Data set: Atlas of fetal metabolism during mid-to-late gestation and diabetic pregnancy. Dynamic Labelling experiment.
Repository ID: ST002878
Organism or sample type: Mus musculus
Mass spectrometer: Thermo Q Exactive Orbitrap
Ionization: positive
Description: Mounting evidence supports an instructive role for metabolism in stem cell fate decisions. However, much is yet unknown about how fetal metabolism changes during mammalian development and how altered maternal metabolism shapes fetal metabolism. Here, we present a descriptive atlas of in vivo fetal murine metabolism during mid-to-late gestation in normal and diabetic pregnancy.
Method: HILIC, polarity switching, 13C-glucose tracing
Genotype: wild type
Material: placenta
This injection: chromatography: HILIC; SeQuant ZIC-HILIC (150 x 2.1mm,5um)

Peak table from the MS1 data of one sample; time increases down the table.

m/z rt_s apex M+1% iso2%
112.0760 1386 1.0e4 - -
180.1016 1386 1.0e4 - -
191.1790 1386 9.7e3 - -
93.0702 1386 9.7e3 - -
240.2315 1386 9.6e3 - -
156.1017 1386 9.1e3 - -
83.0860 1386 7.8e3 - -
165.0908 1386 7.4e3 - -
207.1741 1386 7.1e3 - -
244.1903 1386 7.1e3 - -
105.0701 1386 6.8e3 - -
126.0549 1386 6.0e3 - -
123.9643 1386 5.9e3 - -
142.9478 1386 4.8e3 - -
228.2316 1389 7.5e4 - -
200.2005 1389 6.0e4 - -
112.0872 1389 5.1e4 - -
310.3094 1389 4.8e4 - -
172.1692 1389 4.1e4 - -
360.3224 1389 4.0e4 - -
247.1797 1389 3.3e4 - -
125.0709 1389 3.2e4 - -
214.2160 1389 3.2e4 - -
210.1849 1389 2.9e4 - -
220.1690 1389 2.4e4 - -
144.1381 1389 2.2e4 - -
284.2941 1389 2.0e4 - -
169.1332 1389 2.0e4 - -
209.0594 1389 1.6e4 - -
226.1222 1389 1.5e4 - -
321.3140 1389 1.3e4 - -
181.1331 1389 1.2e4 - -
219.0471 1389 1.2e4 - -
151.0863 1389 1.2e4 - -
166.1224 1389 9.4e3 - -
95.0858 1392 5.7e4 - -
90.0917 1392 4.7e4 - -
295.0695 1392 3.9e4 - -
122.0964 1392 3.4e4 - -
113.1091 1392 1.1e4 - -
286.9274 1392 9.8e3 - -
112.1184 1392 9.0e3 - -
136.1119 1392 7.8e3 - -
138.0660 1392 5.9e3 - -
378.8780 1395 3.6e3 - -
680.4782 1399 6.8e4 43 10
274.2732 1399 5.3e4 - -
685.4331 1399 1.7e4 47 -
313.3203 1399 1.6e4 27 -
341.3514 1399 1.5e4 - -
369.3827 1399 1.4e4 27 -
122.0601 1399 9.9e3 - -
128.9477 1399 9.4e3 - -
158.0962 1399 9.2e3 - -
144.0806 1399 6.3e3 - -
73.7162 1399 4.3e3 - -
228.1226 1399 4.1e3 - -
370.1849 1399 2.8e3 - -
246.2421 1402 7.9e4 13 -
218.2109 1402 2.4e4 - -
145.0757 1402 1.5e4 - -
387.1606 1402 6.2e3 - -
662.4979 1402 5.2e3 - -
234.0894 1402 3.5e3 - -
130.0650 1402 3.3e3 - -
157.1333 1402 2.5e3 - -
285.2891 1406 8.6e3 - -
214.9834 1406 4.3e3 - -
234.0716 1406 3.5e3 - -
255.2311 1409 2.7e3 - -
351.4513 1409 2.3e3 - -
168.0686 1413 4.2e4 8 -
154.0529 1413 7.1e3 - -
512.5022 1413 3.8e3 - -
409.1424 1413 3.5e3 - -
137.0247 1413 3.0e3 - -
361.1449 1413 2.6e3 - -
647.4567 1416 7.9e3 48 -
286.2732 1419 3.7e3 - -
540.5327 1419 2.9e3 - -
182.0843 1423 4.4e3 - -
463.9522 1423 3.4e3 - -
278.2471 1423 2.9e3 - -
405.1711 1423 2.7e3 - -
163.0386 1423 2.7e3 - -
210.0791 1423 2.6e3 - -
288.1434 1423 2.5e3 - -
241.2157 1423 2.2e3 - -
232.0399 1426 1.5e4 - -
313.2840 1426 3.0e3 - -
112.0993 1426 2.9e3 - -
204.1226 1426 2.7e3 - -
427.1530 1426 2.3e3 - -
144.0652 1426 2.0e3 - -
371.0225 1430 4.2e4 22 -
112.1079 1430 2.1e4 - -
206.0244 1430 7.5e3 - -
165.1020 1430 2.4e3 - -
149.1323 1433 2.2e3 - -
182.1174 1433 1.9e3 - -
